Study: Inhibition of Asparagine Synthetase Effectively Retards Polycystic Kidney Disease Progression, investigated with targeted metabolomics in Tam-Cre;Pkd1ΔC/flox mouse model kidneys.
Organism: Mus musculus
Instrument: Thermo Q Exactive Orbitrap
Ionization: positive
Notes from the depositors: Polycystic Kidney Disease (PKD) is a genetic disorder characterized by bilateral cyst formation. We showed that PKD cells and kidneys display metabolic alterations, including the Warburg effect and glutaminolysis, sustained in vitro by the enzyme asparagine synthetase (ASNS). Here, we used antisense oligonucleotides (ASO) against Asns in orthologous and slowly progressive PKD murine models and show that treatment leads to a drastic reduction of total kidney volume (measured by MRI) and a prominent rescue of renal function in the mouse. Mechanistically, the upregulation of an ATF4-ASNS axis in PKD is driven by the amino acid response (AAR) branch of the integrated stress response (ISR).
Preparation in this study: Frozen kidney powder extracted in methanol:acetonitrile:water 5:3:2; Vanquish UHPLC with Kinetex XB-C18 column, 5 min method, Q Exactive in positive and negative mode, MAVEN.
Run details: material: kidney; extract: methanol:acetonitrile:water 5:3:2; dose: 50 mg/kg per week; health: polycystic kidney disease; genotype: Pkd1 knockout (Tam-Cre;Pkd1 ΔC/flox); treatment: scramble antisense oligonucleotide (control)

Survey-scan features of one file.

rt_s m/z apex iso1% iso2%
102 204.967 2.2e5 - -
102 99.512 1.6e6 - -
102 89.507 1.5e6 - -
103 210.112 7.6e4 - -
103 174.977 6.6e4 - -
103 176.972 9.5e5 - -
103 497.116 5.4e5 39 -
103 220.118 3.6e5 10 -
103 523.572 1.4e5 - -
103 184.961 1.2e5 - -
103 90.008 9.3e4 - -
103 110.522 9.0e4 - -
103 113.060 6.1e4 - -
103 247.167 3.2e5 - -
103 332.589 2.8e5 23 -
103 384.115 1.8e5 - -
103 688.156 1.8e5 27 -
103 173.078 1.7e5 - -
103 664.172 1.5e5 - -
103 283.601 1.0e5 - -
103 359.045 9.9e4 - -
103 563.555 5.2e4 - -
104 344.582 6.2e5 25 -
104 394.164 5.6e5 15 -
104 359.104 4.8e5 12 -
104 371.037 3.0e5 42 -
104 178.123 2.1e5 - -
104 184.058 1.0e5 - -
104 176.074 1.5e6 - -
104 232.154 9.2e5 - -
104 243.183 3.7e5 28 -
104 302.196 4.7e5 - -
104 256.850 1.8e5 - -
104 423.197 1.3e5 - -
104 221.170 9.6e4 - -
104 230.140 7.9e4 - -
104 384.772 6.8e4 - -
105 99.512 1.7e6 - -
105 709.792 3.9e5 - -
105 827.923 3.2e5 116 -
105 710.364 2.5e5 - -
105 166.086 1.5e5 - -
105 203.139 6.6e4 - -
105 217.105 5.9e5 - -
105 710.078 5.0e5 - -
105 709.935 4.7e5 - -
105 828.090 4.4e5 - -
105 318.166 3.8e5 - -
105 828.424 3.2e5 - -
105 710.221 3.0e5 - -
105 195.123 2.6e5 - -
105 382.077 2.5e5 17 -
105 681.069 1.4e5 - -
105 827.756 1.3e5 - -
105 681.499 7.8e4 - -
105 293.191 7.8e4 - -
105 621.695 6.2e4 - -
105 100.112 5.3e4 - -
105 663.627 7.2e5 57 -
105 304.175 4.0e5 - -
105 229.155 2.8e5 - -
105 299.094 1.3e5 - -
106 199.988 8.5e5 - -
106 304.150 4.6e5 - -
106 314.092 1.6e5 - -
106 442.082 1.3e5 41 -
106 374.192 1.2e5 - -
106 662.619 9.1e4 - -
106 197.993 5.3e4 - -
106 303.884 6.8e5 - -
106 299.161 6.1e5 31 -
106 256.175 4.2e5 - -
106 284.155 3.7e5 - -
106 284.207 2.8e5 - -
106 294.861 2.3e5 63 -
106 277.105 9.2e4 - -
106 149.956 8.2e5 - -
106 275.110 4.5e5 - -
106 275.889 3.4e5 - -
106 253.128 1.9e5 - -
106 227.983 1.5e5 - -
106 248.095 1.1e5 - -
106 237.123 1.1e5 - -
106 116.962 6.9e4 - -
106 231.170 5.1e5 - -
106 178.134 3.3e5 - -
106 292.376 2.9e5 22 -
106 313.176 2.0e5 - -
106 148.958 1.1e5 - -
106 346.222 1.1e5 - -
106 300.700 1.1e5 - -
106 217.155 1.0e5 - -
106 81.053 8.4e4 - -
106 270.910 7.8e4 - -
106 203.091 7.6e4 - -
106 150.458 5.6e4 - -
106 242.011 5.6e4 - -
106 147.971 5.4e4 - -
107 300.202 1.5e6 11 -
107 283.175 1.4e6 11 -
107 305.157 1.3e6 - -
107 206.048 4.9e5 - -
107 328.233 1.7e5 - -
107 143.034 1.5e5 - -
107 457.112 1.5e5 - -
107 786.165 1.4e5 30 -
107 317.207 1.2e5 - -
107 274.111 1.0e5 - -
107 218.085 8.8e4 - -
107 234.079 8.0e4 - -
107 125.096 6.3e4 - -
107 359.131 5.4e4 - -
107 295.129 1.4e6 14 -
107 319.137 4.6e5 - -
107 348.070 4.5e5 - -
107 358.197 4.3e5 - -
107 439.101 4.0e5 19 -
107 206.045 3.9e5 - -
107 420.041 3.1e5 51 -
107 314.181 2.9e5 - -
107 99.081 2.5e5 - -
107 297.154 1.4e5 - -
107 180.102 9.6e4 - -
107 360.202 7.3e4 - -
107 256.154 7.3e4 - -
107 349.183 9.2e5 14 -
107 327.201 8.7e5 - -
107 190.107 6.4e5 - -
107 172.097 2.4e5 - -
107 265.155 2.0e5 - -
107 212.089 1.5e5 - -
107 244.154 1.3e5 - -
107 223.105 9.9e4 - -
107 365.157 8.2e4 - -
107 201.110 6.2e4 - -
107 334.140 6.9e5 - -
107 393.209 6.5e5 18 -
107 262.111 5.6e5 - -
107 360.213 4.5e5 - -
107 157.084 4.3e5 - -
107 358.207 3.7e5 - -
107 377.146 2.9e5 - -
107 135.102 2.6e5 - -
107 363.163 2.6e5 - -
107 220.100 1.5e5 - -
107 284.111 1.0e5 - -
107 227.175 6.8e4 - -
107 406.164 6.7e4 - -
107 409.183 6.2e4 - -
108 246.170 1.0e6 14 -
108 245.186 6.7e5 - -
108 144.084 6.2e5 - -
108 371.227 5.5e5 - -
108 402.233 3.6e5 - -
108 779.519 2.2e5 - -
108 779.610 2.0e5 - -
108 779.702 1.6e5 - -
108 714.810 1.5e5 - -
108 186.058 1.3e5 - -
108 779.427 1.2e5 - -
108 779.336 1.2e5 - -
108 857.270 9.6e4 - -
108 857.369 8.8e4 - -
108 462.190 8.8e4 - -
108 432.280 1.7e6 20 -
108 437.236 5.8e5 - -
108 415.254 4.5e5 - -
108 275.106 3.1e5 - -
108 428.189 2.5e5 - -
108 407.189 1.7e5 - -
108 275.160 1.6e5 - -
108 714.643 1.4e5 - -
108 115.076 1.4e5 - -
108 524.234 1.3e5 - -
108 385.207 9.0e4 - -
108 516.301 8.3e4 - -
108 188.092 8.2e4 - -
108 173.117 5.8e4 - -
108 476.306 1.6e6 23 -
108 520.333 1.4e6 - -
108 279.170 6.7e5 11 -
108 233.095 6.6e5 8 -
108 160.133 6.3e5 - -
108 481.262 5.6e5 - -
108 459.280 5.0e5 - -
108 525.288 4.7e5 - -
108 130.159 3.9e5 - -
108 102.034 3.8e5 - -
108 446.260 2.6e5 - -
108 302.196 2.4e5 - -
108 158.081 2.3e5 - -
108 464.206 1.3e5 - -
108 238.144 1.2e5 - -
108 258.170 1.0e5 - -
108 211.132 8.9e4 - -
108 257.099 7.0e4 - -
108 150.458 5.8e4 - -
109 276.126 1.7e6 - -
109 564.359 1.2e6 24 -
109 569.314 4.7e5 - -
